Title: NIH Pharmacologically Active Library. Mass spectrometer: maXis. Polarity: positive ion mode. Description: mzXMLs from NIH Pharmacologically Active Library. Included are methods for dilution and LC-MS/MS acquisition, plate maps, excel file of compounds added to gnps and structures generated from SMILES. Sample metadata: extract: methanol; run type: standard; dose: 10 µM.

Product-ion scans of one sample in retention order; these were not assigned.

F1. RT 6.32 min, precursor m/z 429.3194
|m/z|Relative intensity|
|:-:|:-:|
|429.3163|100|
|154.9618|10|
|216.9761|10|
|208.1118|9|
|250.8497|9|
|163.9970|8|
|226.1150|8|
|175.0929|8|
|311.2927|8|
|237.0178|8|
|176.2061|8|
|227.1307|8|
|282.1899|8|
|255.0345|8|

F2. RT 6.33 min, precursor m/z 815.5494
|m/z|Relative intensity|
|:-:|:-:|
|537.3912|100|
|538.3941|76|
|539.4026|18|
|590.1336|16|
|421.8896|14|
|162.9638|14|
|685.1069|13|
|198.9745|13|
|300.9814|13|
|508.1260|13|
|383.8712|12|
|93.0289|12|
|300.3222|12|
|305.1688|12|

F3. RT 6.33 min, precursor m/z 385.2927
|m/z|Relative intensity|
|:-:|:-:|
|385.2892|100|
|162.9664|14|
|186.0792|13|
|359.8367|12|
|333.9839|11|
|198.9914|11|
|282.0553|10|
|383.2674|10|
|149.0943|9|
|217.1110|8|
|220.9965|8|
|352.0077|8|
|197.0085|8|
|216.9907|8|

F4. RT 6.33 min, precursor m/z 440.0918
|m/z|Relative intensity|
|:-:|:-:|
|310.9658|100|
|440.0888|77|
|313.9761|59|
|438.0826|56|
|308.9740|53|
|311.9981|51|
|293.3679|41|
|255.3079|39|
|272.9575|39|
|309.9817|38|
|242.8725|36|
|249.2258|36|
|273.9984|35|
|257.0409|34|

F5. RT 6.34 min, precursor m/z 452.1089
|m/z|Relative intensity|
|:-:|:-:|
|324.9874|100|
|322.9887|91|
|323.9954|61|
|325.9909|60|
|452.1030|58|
|350.9843|55|
|352.9812|42|
|288.0216|27|
|326.9901|20|
|289.0252|14|
|351.9856|10|
|291.0262|10|
|290.0189|10|
|353.9859|7|

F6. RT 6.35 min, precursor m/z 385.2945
|m/z|Relative intensity|
|:-:|:-:|
|385.2908|100|
|351.2875|27|
|219.0215|26|
|117.9605|25|
|142.1631|25|
|369.9041|24|
|69.1011|24|
|252.9981|24|
|109.1017|23|
|332.2223|22|
|216.9821|20|
|158.0945|20|
|99.9052|19|
|134.1028|19|

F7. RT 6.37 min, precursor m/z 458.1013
|m/z|Relative intensity|
|:-:|:-:|
|326.9848|100|
|456.0966|91|
|327.9886|58|
|354.9779|49|
|325.9896|29|
|328.9886|21|
|455.1026|21|
|324.9893|17|
|458.1011|13|
|353.9826|13|
|355.9808|12|
|291.0228|12|
|290.0161|11|
|289.0106|9|

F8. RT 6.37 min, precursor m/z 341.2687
|m/z|Relative intensity|
|:-:|:-:|
|216.9785|100|
|194.9135|46|
|142.9378|39|
|133.0677|37|
|253.0108|35|
|278.0884|35|
|235.0015|35|
|170.0936|32|
|236.0018|32|
|145.1090|32|
|162.9724|32|
|160.1055|28|
|198.9719|28|
|207.0911|28|

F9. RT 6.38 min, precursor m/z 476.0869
|m/z|Relative intensity|
|:-:|:-:|
|473.3450|100|
|474.3464|47|
|445.2035|28|
|427.2666|26|
|259.2092|23|
|130.9797|22|
|216.9821|22|
|144.9556|21|
|68.0528|21|
|370.1798|20|
|413.1623|20|
|283.9138|20|
|234.1038|19|
|474.1582|19|

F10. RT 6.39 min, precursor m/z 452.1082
|m/z|Relative intensity|
|:-:|:-:|
|322.9895|100|
|324.9882|90|
|323.9961|67|
|325.9931|47|
|350.9845|43|
|452.1038|43|
|352.9819|34|
|288.0199|28|
|289.0250|15|
|326.9926|14|
|291.0255|11|
|287.0150|10|
|290.0203|8|
|351.9884|5|

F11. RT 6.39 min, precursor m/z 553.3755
|m/z|Relative intensity|
|:-:|:-:|
|340.3184|100|
|283.2631|87|
|102.0895|57|
|123.1149|49|
|323.0109|44|
|343.2061|36|
|233.0696|30|
|278.7462|28|
|385.9339|28|
|341.3326|27|
|214.1185|25|
|366.3282|25|
|516.0266|25|
|341.3025|23|

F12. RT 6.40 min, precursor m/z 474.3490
|m/z|Relative intensity|
|:-:|:-:|
|474.3496|100|
|372.8539|19|
|239.2449|16|
|206.8392|16|
|292.9014|14|
|387.1313|14|
|224.0132|13|
|304.3406|13|
|95.0460|12|
|269.2057|12|
|356.9998|12|
|286.8695|12|
|371.9744|12|
|380.2501|12|
